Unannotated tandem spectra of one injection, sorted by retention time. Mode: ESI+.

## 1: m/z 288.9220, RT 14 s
100.0757 [100.0], 171.1503 [41.7], 181.9784 [21.5], 90.9770 [14.1], 163.9701 [10.1], 229.1557 [9.0], 84.0799 [8.0], 189.1593 [8.0], 140.0681 [7.7], 101.0782 [7.4], 203.0497 [6.3], 134.0180 [6.2], 169.9840 [6.0], 143.0199 [5.3]

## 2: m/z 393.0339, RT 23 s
156.9810 [100.0], 174.9916 [85.1], 193.0021 [45.8], 275.0072 [27.4], 293.0173 [11.6], 138.9702 [10.6], 256.9963 [4.6], 211.0119 [4.5], 157.9843 [4.2], 110.9751 [4.0], 175.9948 [3.7], 276.0100 [2.1]

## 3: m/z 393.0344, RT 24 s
156.9809 [100.0], 174.9916 [83.4], 193.0018 [48.6], 275.0070 [26.2], 293.0181 [9.5], 138.9703 [9.2], 211.0125 [5.2], 256.9979 [4.2], 157.9843 [3.9], 175.9951 [3.7], 194.0062 [2.6], 276.0118 [2.5], 110.9752 [2.4], 128.9858 [2.3]

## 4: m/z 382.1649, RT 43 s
202.0385 [100.0], 184.0278 [96.4], 220.0496 [33.5], 283.0969 [21.7], 152.0579 [10.2], 156.0332 [10.2], 203.0411 [9.0], 84.9597 [5.7], 185.0291 [5.2], 138.0251 [3.8], 174.0456 [3.7], 166.0620 [3.1], 301.1097 [2.8], 284.1026 [2.5]

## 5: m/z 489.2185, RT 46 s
223.0712 [100.0], 195.0753 [50.7], 132.0659 [30.2], 294.1440 [17.4], 224.0792 [14.8], 213.0862 [11.4], 322.1396 [8.9], 295.1488 [5.5]

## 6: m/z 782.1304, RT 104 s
144.0808 [100.0], 161.1068 [19.3], 622.0236 [12.4], 145.0841 [11.4], 143.0743 [2.4], 162.1068 [2.3], 623.0280 [2.3]

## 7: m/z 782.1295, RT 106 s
144.0809 [100.0], 161.1068 [21.9], 622.0300 [17.5], 145.0844 [13.1], 162.1097 [2.3], 623.0294 [2.0]

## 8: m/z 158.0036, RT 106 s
144.0804 [100.0], 143.0725 [37.4], 117.0691 [14.5], 155.0592 [12.3], 115.0548 [11.2], 91.0561 [9.7], 127.0551 [9.2], 128.0501 [4.9], 145.0656 [3.2], 116.0534 [3.1], 103.0558 [3.0]

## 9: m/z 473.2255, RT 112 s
223.0715 [100.0], 195.0765 [60.0], 224.0735 [11.8], 294.1462 [8.0], 116.0702 [7.0], 196.0803 [6.0], 213.0884 [5.8], 322.1386 [4.7], 167.0816 [4.2], 70.0663 [3.9], 144.0818 [3.9], 232.1466 [3.6], 133.0752 [3.6]

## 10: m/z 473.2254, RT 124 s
223.0708 [100.0], 195.0766 [43.4], 224.0767 [12.4], 116.0705 [11.1], 294.1458 [9.3], 196.0805 [8.0], 322.1407 [6.8], 232.1457 [5.8], 213.0885 [3.9], 241.0822 [2.8], 179.0817 [2.7], 133.0774 [2.4], 215.1402 [2.3], 166.0489 [2.2]

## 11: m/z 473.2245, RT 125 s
223.0713 [100.0], 195.0764 [63.7], 224.0746 [15.7], 116.0707 [12.5], 294.1415 [10.6], 322.1385 [8.1], 196.0787 [6.6], 213.0871 [5.7], 232.1466 [3.8], 161.0738 [3.6], 122.0595 [2.8], 295.1465 [2.8], 72.0812 [2.5], 166.0490 [2.2]

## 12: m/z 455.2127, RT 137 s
223.0717 [100.0], 195.0768 [86.8], 196.0786 [10.0], 224.0743 [6.8], 294.1439 [6.6], 232.1475 [5.6], 116.0685 [4.3], 132.0646 [4.3], 322.1408 [4.2], 121.0766 [4.1]

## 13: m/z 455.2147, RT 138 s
195.0771 [100.0], 223.0705 [94.3], 224.0760 [14.1], 294.1465 [13.5], 132.0646 [12.4], 196.0796 [12.0], 116.0693 [9.7], 161.0735 [9.5], 232.1413 [8.5], 225.1276 [5.1], 133.0721 [4.4], 225.0797 [4.4], 84.0798 [3.7], 213.0817 [3.7]

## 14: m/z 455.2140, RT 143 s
223.0714 [100.0], 195.0766 [79.4], 116.0709 [15.1], 224.0753 [12.8], 294.1445 [10.7], 196.0801 [10.0], 322.1387 [7.5], 122.0601 [3.5], 213.0874 [3.2], 179.0823 [3.1], 232.1440 [2.9], 166.0506 [2.7], 161.0717 [2.6]

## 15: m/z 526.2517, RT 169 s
294.1087 [100.0], 266.1145 [40.6], 365.1812 [35.2], 136.0616 [15.5], 393.1783 [15.3], 116.0713 [12.0], 295.1119 [9.4], 237.0847 [8.9], 164.0555 [8.7], 366.1864 [8.4], 177.0669 [7.5], 276.0946 [5.6], 267.1200 [5.2], 284.1229 [5.1]

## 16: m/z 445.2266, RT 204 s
216.1384 [100.0], 184.0905 [71.5], 185.0965 [33.6], 401.2344 [26.9], 217.1420 [16.5], 188.1078 [13.2], 201.1165 [12.2], 202.1217 [11.1], 342.1632 [10.6], 402.2424 [7.9], 120.0807 [7.7], 215.1384 [7.6], 186.0985 [5.5], 343.1676 [3.7]

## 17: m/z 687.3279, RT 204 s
293.0951 [100.0], 267.1166 [25.9], 206.1179 [22.3], 234.1116 [18.8], 392.1663 [17.0], 189.0854 [15.6], 159.0581 [14.1], 231.1710 [12.8], 104.0529 [12.8], 294.0971 [12.6], 173.0895 [9.7], 261.1251 [9.4], 393.1667 [8.9], 288.1384 [8.7]

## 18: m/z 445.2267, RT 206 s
216.1377 [100.0], 184.0906 [58.8], 185.0985 [36.3], 401.2350 [21.7], 217.1401 [18.8], 202.1214 [13.8], 201.1156 [12.5], 188.1061 [9.8], 116.0733 [8.3], 342.1643 [8.0], 402.2368 [4.5], 136.0782 [4.0], 186.0889 [4.0], 72.0804 [3.9]

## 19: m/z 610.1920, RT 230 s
610.1935 [100.0], 280.0814 [39.5], 177.0552 [34.8], 163.0754 [24.2], 218.0801 [21.4], 236.0928 [19.7], 347.0142 [18.6], 254.1026 [18.5], 131.0480 [17.9], 518.1814 [17.4], 548.1954 [15.9], 271.0940 [15.1], 219.0636 [14.8], 162.0689 [13.3]

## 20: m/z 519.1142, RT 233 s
271.0598 [100.0], 272.0658 [17.1], 180.1018 [11.0], 86.0975 [5.6], 273.0682 [5.0], 70.0675 [5.0], 243.1334 [4.5], 215.1378 [3.7], 337.1107 [3.6], 181.1001 [3.3], 279.1306 [3.2], 517.2375 [3.2], 120.0782 [3.1]

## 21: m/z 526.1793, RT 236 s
503.1620 [100.0], 485.1515 [62.1], 504.1657 [28.7], 486.1555 [15.8], 387.1855 [9.2], 505.1602 [9.2], 369.1762 [5.3], 423.2066 [5.3], 521.1731 [5.0], 405.1928 [4.7], 487.1532 [4.2], 467.1412 [4.1], 388.1931 [3.2], 375.1861 [2.8]

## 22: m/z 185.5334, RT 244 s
174.0252 [100.0], 165.0201 [53.6], 156.0151 [31.6], 147.0096 [30.0], 181.0661 [18.0], 152.0619 [17.1], 183.0311 [9.2], 137.0236 [8.3], 151.0234 [8.0], 153.0707 [7.7], 160.0289 [6.6], 121.9993 [6.0], 169.0669 [5.8], 84.9595 [5.3]

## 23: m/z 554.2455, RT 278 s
554.2466 [100.0], 536.2404 [11.6], 537.2465 [3.8], 518.2289 [2.8], 413.2639 [2.3], 538.2490 [1.8], 500.2108 [1.8], 148.0057 [1.8], 502.2668 [1.6], 520.2705 [1.5], 551.3501 [1.2], 501.2121 [1.1], 519.2386 [1.1]

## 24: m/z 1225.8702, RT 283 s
373.2739 [100.0], 355.2636 [74.6], 374.2775 [26.1], 356.2669 [19.6], 391.2846 [19.5], 817.5833 [8.7], 799.5720 [5.7], 392.2878 [5.1], 818.5850 [5.0], 375.2801 [3.5], 337.2528 [2.8], 357.2699 [2.8], 800.5754 [2.7]

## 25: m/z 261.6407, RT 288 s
121.0648 [100.0], 149.0606 [41.6], 119.0490 [23.4], 137.0590 [23.4], 122.0681 [18.0], 223.1236 [11.8], 145.1025 [10.7], 81.0692 [10.1], 91.0556 [9.5], 93.0689 [9.5], 165.0569 [9.4], 233.0822 [8.7], 150.0628 [8.3], 222.1107 [7.6]

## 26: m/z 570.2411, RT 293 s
527.1992 [100.0], 545.2102 [53.8], 411.2207 [34.6], 429.2318 [28.7], 528.2022 [28.0], 393.2109 [27.6], 355.2629 [23.8], 509.1906 [18.1], 546.2128 [15.3], 447.2396 [13.3], 412.2237 [11.7], 529.2044 [10.9], 500.2798 [10.5], 491.1808 [10.4]

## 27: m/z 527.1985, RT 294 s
411.2217 [100.0], 527.1966 [85.3], 429.2317 [60.9], 393.2099 [59.3], 447.2436 [29.1], 412.2260 [23.0], 509.1864 [21.4], 394.2181 [17.7], 430.2354 [17.3], 465.2581 [17.2], 491.1754 [14.8], 448.2440 [12.0], 355.2568 [7.6], 510.1886 [7.5]

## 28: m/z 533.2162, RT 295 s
142.9388 [100.0], 413.2677 [40.1], 417.2428 [19.6], 144.9349 [13.2], 435.2482 [12.7], 414.2729 [10.8], 533.2108 [10.4], 481.2379 [7.5], 482.2574 [6.3], 160.9486 [6.3], 531.3637 [5.7], 357.2708 [5.4], 463.2387 [5.2]

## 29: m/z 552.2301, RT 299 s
413.2365 [100.0], 493.1926 [82.1], 395.2260 [70.4], 511.2028 [52.8], 431.2474 [35.5], 494.1973 [29.1], 414.2398 [24.3], 396.2304 [23.2], 512.2057 [21.6], 495.1921 [9.6], 432.2499 [8.1], 513.2076 [6.7], 355.2617 [6.0], 411.2163 [5.6]

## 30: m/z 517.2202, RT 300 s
142.9390 [100.0], 397.2738 [13.2], 398.2708 [6.4], 144.9352 [5.6], 419.2581 [2.5], 357.2751 [2.4], 379.2530 [2.2], 498.3246 [2.1]

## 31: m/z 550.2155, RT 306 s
447.2424 [100.0], 527.1988 [97.9], 509.1877 [49.8], 429.2345 [44.4], 545.2099 [41.3], 411.2212 [40.5], 448.2452 [28.4], 528.2000 [26.8], 510.1944 [22.6], 430.2358 [18.7], 511.1975 [13.2], 529.2010 [10.9], 546.2258 [9.9], 413.2338 [7.8]

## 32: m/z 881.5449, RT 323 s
355.2632 [100.0], 373.2739 [74.3], 357.2787 [55.6], 356.2669 [28.1], 374.2766 [18.9], 358.2833 [13.0], 337.2525 [5.2], 339.2680 [4.6], 375.2831 [4.3], 391.2852 [4.0], 359.2888 [2.1]

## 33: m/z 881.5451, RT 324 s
355.2637 [100.0], 357.2800 [61.9], 373.2738 [54.5], 356.2667 [22.0], 358.2838 [16.3], 397.2693 [12.4], 339.2731 [10.9], 374.2780 [9.9], 375.2857 [8.0], 353.2472 [6.6], 386.2910 [5.1], 529.2158 [5.0], 337.2531 [5.0], 391.2823 [4.2]

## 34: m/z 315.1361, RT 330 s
180.1027 [100.0], 204.0325 [43.0], 222.0426 [36.9], 240.0553 [25.0], 149.0593 [21.0], 105.0343 [17.9], 181.1064 [12.0], 122.0612 [9.9], 124.0753 [8.4], 178.0488 [7.3], 134.0955 [7.2], 206.0489 [7.2], 120.0801 [6.8], 258.0591 [6.5]

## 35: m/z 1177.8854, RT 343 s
357.2793 [100.0], 375.2896 [27.3], 358.2827 [25.9], 376.2932 [7.3], 339.2684 [5.7], 359.2863 [3.6]

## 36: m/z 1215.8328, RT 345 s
823.5396 [100.0], 824.5435 [52.6], 825.5461 [16.0], 805.5287 [5.6], 841.5499 [4.7], 1215.8312 [3.5], 826.5480 [3.1], 806.5331 [2.9], 842.5559 [2.6], 431.2473 [2.1]

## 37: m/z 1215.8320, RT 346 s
821.5235 [100.0], 823.5379 [67.3], 822.5270 [54.1], 824.5421 [31.0], 820.5126 [20.0], 819.5081 [16.0], 825.5384 [11.7], 435.2497 [5.3], 826.5369 [3.3], 827.5393 [2.6], 805.5291 [2.2]

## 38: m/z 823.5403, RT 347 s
821.5233 [100.0], 435.2486 [76.0], 429.2389 [68.8], 820.5103 [43.9], 430.2411 [42.2], 805.5258 [36.1], 624.8740 [32.5], 431.2431 [28.9], 465.2532 [26.7], 624.3707 [25.1], 823.5333 [20.7], 413.2670 [20.4], 447.2424 [17.8], 436.2516 [17.6]

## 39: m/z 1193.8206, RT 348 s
413.2666 [100.0], 414.2701 [25.5], 803.5427 [14.1], 804.5459 [7.4], 415.2726 [4.1], 431.2769 [3.3], 605.3964 [2.6], 605.8978 [2.3], 805.5505 [2.2]

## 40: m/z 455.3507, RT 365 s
415.2816 [100.0], 416.2858 [39.9], 357.2790 [20.3], 413.2379 [16.5], 433.2940 [13.6], 431.2590 [11.7], 149.1334 [11.6], 95.0863 [9.7], 358.2792 [9.5], 133.1028 [8.2], 121.1010 [7.5], 173.1309 [7.2], 209.1377 [6.2], 166.0949 [6.0]

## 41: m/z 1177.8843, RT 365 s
357.2792 [100.0], 358.2826 [26.9], 375.2895 [21.5], 785.5924 [20.4], 786.5952 [11.9], 339.2686 [5.8], 376.2930 [5.6], 359.2860 [3.8], 767.5826 [3.4], 787.5988 [3.3], 393.2999 [2.8]

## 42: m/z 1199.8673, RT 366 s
415.2824 [100.0], 416.2858 [26.7], 807.5745 [21.6], 433.2928 [13.3], 808.5777 [12.1], 417.2887 [4.2], 434.2962 [3.6], 809.5806 [3.4]

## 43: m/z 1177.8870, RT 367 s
357.2794 [100.0], 358.2826 [52.0], 375.2897 [35.3], 785.5929 [27.5], 786.5965 [15.7], 339.2687 [12.7], 376.2931 [9.4], 359.2856 [6.7], 767.5821 [5.8], 393.2998 [4.2], 787.6002 [4.1], 340.2717 [3.4], 768.5860 [3.1]

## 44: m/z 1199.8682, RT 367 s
415.2827 [100.0], 416.2862 [25.6], 807.5751 [17.7], 433.2932 [12.9], 808.5782 [9.7], 417.2893 [4.1], 434.2964 [3.4], 809.5815 [2.6]

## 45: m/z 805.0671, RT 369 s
415.2823 [100.0], 413.2667 [35.0], 357.2795 [25.4], 416.2859 [20.0], 433.2932 [13.0], 414.2701 [9.4], 358.2828 [7.2], 608.4193 [4.2], 608.9213 [3.5], 434.2957 [2.6], 417.2880 [2.3]

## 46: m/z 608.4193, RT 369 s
357.2797 [100.0], 449.2583 [38.6], 431.2457 [30.4], 358.2825 [25.6], 447.2423 [16.9], 429.2325 [14.8], 467.2677 [13.5], 413.2368 [8.8], 450.2599 [8.8], 432.2503 [8.3], 247.1690 [6.1], 195.1371 [5.7], 339.2693 [5.6], 221.1537 [5.5]

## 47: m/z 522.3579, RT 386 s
184.0739 [100.0], 104.1081 [30.8], 166.0861 [17.9], 520.3406 [14.6], 504.3448 [11.7], 185.0780 [7.9], 125.0020 [7.2], 120.0789 [6.7], 215.1840 [6.1], 339.2722 [6.1], 321.2562 [5.9], 227.1876 [5.5], 258.1101 [4.9]

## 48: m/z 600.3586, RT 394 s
577.3416 [100.0], 578.3443 [37.0], 595.3543 [36.2], 559.3333 [30.5], 596.3546 [13.1], 560.3364 [12.1], 579.3454 [9.3], 597.3562 [5.2], 561.3402 [3.3], 498.3702 [2.9], 549.3032 [2.1]

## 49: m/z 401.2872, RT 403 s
401.2871 [100.0], 311.2928 [11.8], 215.1825 [4.1], 115.9550 [3.2]

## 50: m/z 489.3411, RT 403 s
489.3404 [100.0], 419.1845 [11.3], 401.1680 [5.4], 437.1898 [4.3], 365.1388 [4.0], 109.0179 [3.7], 383.1523 [3.3]

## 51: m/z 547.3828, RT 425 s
547.3829 [100.0], 491.2261 [4.8]

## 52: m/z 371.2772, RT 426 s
371.2771 [100.0], 283.2630 [34.4], 324.3274 [16.7], 369.3865 [6.9], 73.0449 [5.5], 325.3271 [5.2]

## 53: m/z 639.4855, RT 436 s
357.2327 [100.0], 339.2202 [83.7], 375.2430 [43.6], 639.4872 [36.5], 358.2348 [23.4], 321.2116 [16.3], 340.2193 [12.7], 345.2359 [9.6], 311.2952 [8.6], 339.1620 [7.1], 283.2630 [7.0], 376.2450 [6.6], 359.2507 [4.7]

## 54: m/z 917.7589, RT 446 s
441.3732 [100.0], 423.3626 [72.6], 424.3656 [28.4], 221.1894 [27.1], 442.3752 [24.1], 383.3279 [13.4], 233.1899 [13.3], 203.1799 [12.9], 247.2035 [12.5], 217.1940 [12.1], 207.1750 [11.5], 405.3512 [10.8], 177.1652 [10.3], 191.1791 [10.0]

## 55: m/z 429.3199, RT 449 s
429.3198 [100.0], 311.2951 [91.1], 165.0894 [21.0], 312.2975 [17.6], 166.0914 [10.6], 309.2773 [5.4]

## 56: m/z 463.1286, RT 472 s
299.0619 [100.0], 225.0441 [57.1], 223.0632 [52.5], 281.0505 [43.7], 207.0324 [27.6], 300.0615 [22.9], 224.0634 [22.6], 282.0545 [13.6], 301.0627 [10.8], 283.0307 [9.9], 266.9999 [9.1], 227.0406 [8.1], 355.0716 [7.9], 149.0473 [7.6]

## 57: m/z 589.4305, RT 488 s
589.4276 [100.0], 310.3121 [10.7], 587.5450 [6.7], 558.0100 [5.8], 337.1089 [5.3]

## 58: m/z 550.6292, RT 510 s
550.6281 [100.0], 355.0681 [24.1], 223.0633 [20.6], 299.0619 [13.7], 225.0421 [11.7], 285.0115 [6.3], 356.0720 [6.0], 281.0522 [5.8], 371.1033 [5.4], 207.0331 [4.8], 311.2946 [4.0], 267.0013 [3.7], 300.0586 [3.1], 303.0168 [2.2]

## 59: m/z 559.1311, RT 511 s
559.1315 [100.0], 357.0702 [6.1], 223.0618 [5.5], 225.0584 [4.3], 224.0651 [3.8], 287.0078 [3.3], 227.0406 [2.9], 356.0678 [2.8], 300.0654 [2.7], 299.0629 [2.7], 285.0148 [2.6], 301.0598 [2.5], 281.0547 [2.4], 355.0771 [2.1]

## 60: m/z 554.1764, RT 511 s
355.0697 [100.0], 223.0638 [92.2], 551.6318 [69.1], 299.0612 [54.1], 225.0428 [40.0], 356.0708 [31.2], 285.0108 [29.8], 281.0516 [29.1], 266.9980 [23.0], 311.2947 [22.6], 550.6264 [19.8], 224.0630 [18.4], 552.6406 [16.6], 300.0629 [16.0]

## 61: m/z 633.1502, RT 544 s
633.1493 [100.0], 357.0683 [9.4], 356.0700 [5.4], 299.0620 [4.3], 355.0717 [4.2], 358.0629 [3.5], 223.0610 [3.5], 301.0589 [3.3], 285.0097 [3.2], 225.0598 [2.9], 287.0066 [2.7], 300.0647 [2.2], 373.0981 [2.1], 224.0618 [1.8]

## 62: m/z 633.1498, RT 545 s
633.1516 [100.0], 357.0672 [9.8], 355.0732 [7.2], 356.0727 [6.4], 224.0644 [6.0], 358.0695 [5.4], 223.0599 [4.6], 301.0600 [4.2], 299.0611 [3.9], 285.0137 [3.7], 287.0046 [3.7], 225.0569 [3.5], 361.0277 [3.0], 283.2529 [2.9]

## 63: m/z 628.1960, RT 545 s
355.0697 [100.0], 223.0634 [61.4], 299.0612 [57.0], 356.0705 [45.3], 285.0094 [37.5], 359.0294 [32.1], 225.0451 [29.4], 281.0497 [28.7], 341.0203 [23.9], 224.0654 [23.4], 371.0989 [23.2], 300.0628 [21.2], 357.0638 [18.9], 266.9977 [17.6]

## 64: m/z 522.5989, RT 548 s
522.5991 [100.0], 298.3519 [5.2]

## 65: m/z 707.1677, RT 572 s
707.1681 [100.0], 357.0667 [7.3], 356.0703 [6.7], 223.0666 [5.4], 355.0714 [5.4], 299.0671 [3.7], 358.0677 [2.5], 373.1006 [2.5], 359.0374 [2.5], 301.0633 [2.3], 283.0446 [2.2], 361.0227 [2.0], 705.3849 [1.9], 431.0854 [1.8]

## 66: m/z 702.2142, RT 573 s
355.0703 [100.0], 223.0642 [47.7], 299.0629 [38.2], 356.0710 [35.1], 359.0300 [31.6], 371.1004 [28.8], 285.0104 [27.2], 429.0887 [25.2], 357.0685 [20.9], 281.0510 [17.3], 341.0153 [16.7], 300.0637 [15.0], 360.0297 [12.2], 225.0452 [11.9]

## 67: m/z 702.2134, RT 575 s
355.0710 [100.0], 359.0295 [60.4], 223.0631 [48.4], 299.0635 [47.9], 356.0698 [36.0], 285.0109 [34.6], 281.0523 [29.7], 341.0188 [24.8], 429.0892 [20.4], 357.0707 [18.6], 430.0925 [17.7], 73.0469 [17.0], 300.0629 [16.3], 225.0444 [16.0]

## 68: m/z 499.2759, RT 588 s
499.2735 [100.0], 162.9074 [7.3], 497.3773 [6.2], 284.8166 [4.3]

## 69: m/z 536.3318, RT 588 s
309.1057 [100.0], 365.1673 [91.1], 282.2801 [67.2], 253.0431 [54.6], 499.2722 [28.9], 310.1099 [15.4], 283.2834 [15.0], 366.1670 [14.0], 421.2238 [12.2], 281.2939 [10.9], 381.8003 [6.7], 408.7841 [6.4], 299.3063 [6.4], 497.2881 [6.0]

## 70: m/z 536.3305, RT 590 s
282.2803 [100.0], 365.1679 [36.2], 309.1064 [18.8], 281.2967 [18.7], 283.2816 [15.9], 299.3030 [13.5], 253.0447 [11.9], 366.1696 [9.4], 499.2749 [9.4], 363.7985 [7.1], 310.1075 [6.0], 381.7975 [6.0], 421.2239 [5.4], 147.1176 [5.3]

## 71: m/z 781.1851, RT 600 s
781.1868 [100.0], 355.0712 [13.0], 356.0690 [9.1], 357.0659 [8.2], 373.0983 [6.7], 299.0635 [5.8], 223.0628 [5.5], 281.0517 [4.2], 361.0292 [4.1], 431.0866 [3.5], 372.1008 [3.4], 371.1003 [3.1], 225.0454 [3.1], 360.0309 [3.0]

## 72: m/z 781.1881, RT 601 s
781.1873 [100.0], 355.0706 [14.7], 357.0663 [13.3], 356.0683 [8.6], 299.0616 [8.5], 359.0308 [7.4], 223.0628 [7.0], 373.0992 [6.1], 371.1008 [4.7], 285.0103 [4.6], 300.0643 [4.6], 358.0678 [4.0], 224.0652 [3.8], 361.0277 [3.8]

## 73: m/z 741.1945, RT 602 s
299.0617 [100.0], 281.0507 [48.2], 359.0291 [47.0], 415.0356 [32.8], 239.0952 [29.3], 149.0450 [29.1], 225.0432 [27.2], 341.0170 [27.0], 355.0686 [22.1], 300.0615 [21.2], 167.0565 [20.3], 221.0832 [19.0], 344.9776 [18.8], 429.0866 [17.3]

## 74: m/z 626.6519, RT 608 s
624.0339 [100.0], 623.0327 [96.3], 625.0310 [14.5], 541.0037 [12.3], 190.8995 [11.1], 622.0283 [8.6], 478.9966 [7.2], 285.0067 [6.9], 355.0682 [6.4], 475.9965 [6.2], 542.0121 [6.1], 477.9825 [6.1], 269.9994 [4.7]

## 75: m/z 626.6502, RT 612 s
623.0331 [100.0], 624.0281 [70.2], 541.0127 [18.1], 190.9034 [12.6], 625.0394 [10.4], 542.0148 [9.9], 352.9706 [7.5], 457.9938 [7.1], 478.9857 [6.9], 456.9941 [6.9], 622.0267 [5.8], 247.9268 [5.4], 560.0146 [5.4], 414.9866 [5.3]

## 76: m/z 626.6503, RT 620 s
623.0335 [100.0], 624.0375 [50.2], 190.9022 [13.5], 541.0088 [9.3], 625.0263 [6.6], 542.0052 [5.7], 456.9888 [5.0], 291.9442 [4.8], 299.0630 [4.8], 559.0159 [4.4], 331.9496 [4.2], 624.5296 [4.1], 352.9474 [4.0], 477.9956 [3.9]

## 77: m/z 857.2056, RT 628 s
855.2057 [100.0], 857.1999 [72.2], 357.0681 [14.5], 358.0731 [8.6], 356.0721 [8.2], 355.0713 [8.1], 190.9037 [5.8], 431.0901 [5.6], 359.0645 [5.3], 343.0164 [5.1], 373.1001 [5.0], 299.0652 [4.3], 301.0616 [3.9], 281.0489 [3.8]

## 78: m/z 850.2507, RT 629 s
355.0699 [100.0], 371.1000 [35.5], 356.0709 [34.9], 299.0611 [28.3], 223.0639 [22.9], 359.0299 [22.7], 429.0896 [19.9], 357.0703 [16.9], 285.0096 [16.4], 341.0182 [15.5], 281.0510 [14.5], 445.1206 [14.4], 372.1010 [11.0], 225.0443 [10.8]

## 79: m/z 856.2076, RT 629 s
856.2060 [100.0], 355.0702 [35.5], 357.0658 [34.3], 356.0699 [18.8], 372.1010 [15.9], 373.0971 [15.1], 299.0630 [13.5], 431.0842 [13.5], 358.0702 [13.3], 361.0276 [11.8], 371.0993 [11.3], 223.0637 [10.8], 360.0258 [10.4], 359.0255 [9.2]

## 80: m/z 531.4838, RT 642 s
531.4847 [100.0], 529.4114 [8.5], 408.7867 [5.6], 316.7930 [5.1], 363.1734 [4.6], 363.7914 [3.7], 307.1100 [3.6], 453.7935 [3.1], 336.8060 [3.1], 529.2573 [2.7], 426.7975 [2.7], 487.8180 [2.7]

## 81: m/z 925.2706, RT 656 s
355.0705 [100.0], 371.1020 [58.3], 429.0885 [32.7], 359.0290 [31.1], 356.0711 [28.8], 299.0616 [25.2], 922.0106 [21.0], 357.0674 [18.1], 372.1000 [18.1], 281.0521 [18.1], 445.1189 [17.6], 430.0905 [16.3], 223.0636 [14.4], 297.0815 [13.4]

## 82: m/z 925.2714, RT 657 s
355.0701 [100.0], 371.1002 [41.4], 429.0898 [30.1], 356.0707 [29.4], 359.0273 [26.5], 299.0613 [23.1], 223.0640 [18.4], 357.0671 [16.9], 341.0184 [15.7], 372.1018 [15.4], 445.1205 [15.0], 430.0891 [14.4], 281.0515 [14.1], 373.0963 [12.0]

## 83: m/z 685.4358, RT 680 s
685.4354 [100.0]

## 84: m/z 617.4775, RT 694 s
559.5188 [100.0], 560.5214 [30.5], 615.5795 [9.0], 561.5204 [8.8], 539.9983 [6.5], 558.0175 [3.8], 477.9899 [3.2], 217.1055 [2.7]

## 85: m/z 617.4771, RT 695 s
559.5175 [100.0], 560.5197 [44.0], 540.0089 [13.8], 561.5303 [8.6], 477.9897 [5.9], 558.0143 [5.9], 615.5883 [4.0], 80.9494 [3.5], 393.9592 [3.4], 269.9303 [3.1], 455.9821 [3.1], 90.9783 [3.0], 560.4648 [2.8], 559.4393 [2.2]

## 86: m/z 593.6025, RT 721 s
310.3105 [100.0], 327.3380 [36.7], 311.3205 [21.7], 309.3260 [18.0], 226.9488 [6.8], 107.9689 [6.3], 593.6086 [5.3], 590.5203 [5.2], 64.9788 [4.9], 184.8893 [4.9], 590.4482 [4.7], 90.9728 [4.5], 328.3409 [4.4], 82.9462 [4.3]

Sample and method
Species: Acinonyx jubatus
Instrument: maXis
Preparation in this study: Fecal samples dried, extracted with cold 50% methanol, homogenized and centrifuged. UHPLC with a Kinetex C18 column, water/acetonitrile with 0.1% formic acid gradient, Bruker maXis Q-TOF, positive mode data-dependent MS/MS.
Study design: Fecal metabolomes of captive cheetahs were profiled during a planned diet change, as part of a study of cheetah liver necrosis syndrome.
This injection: method: C18 UHPLC, maXis Q-TOF, positive mode; treatment: beef-only diet; material: feces; extract: 50% methanol
Project: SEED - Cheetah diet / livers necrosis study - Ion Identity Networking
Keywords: cheetah, liver, diet, food, fecal
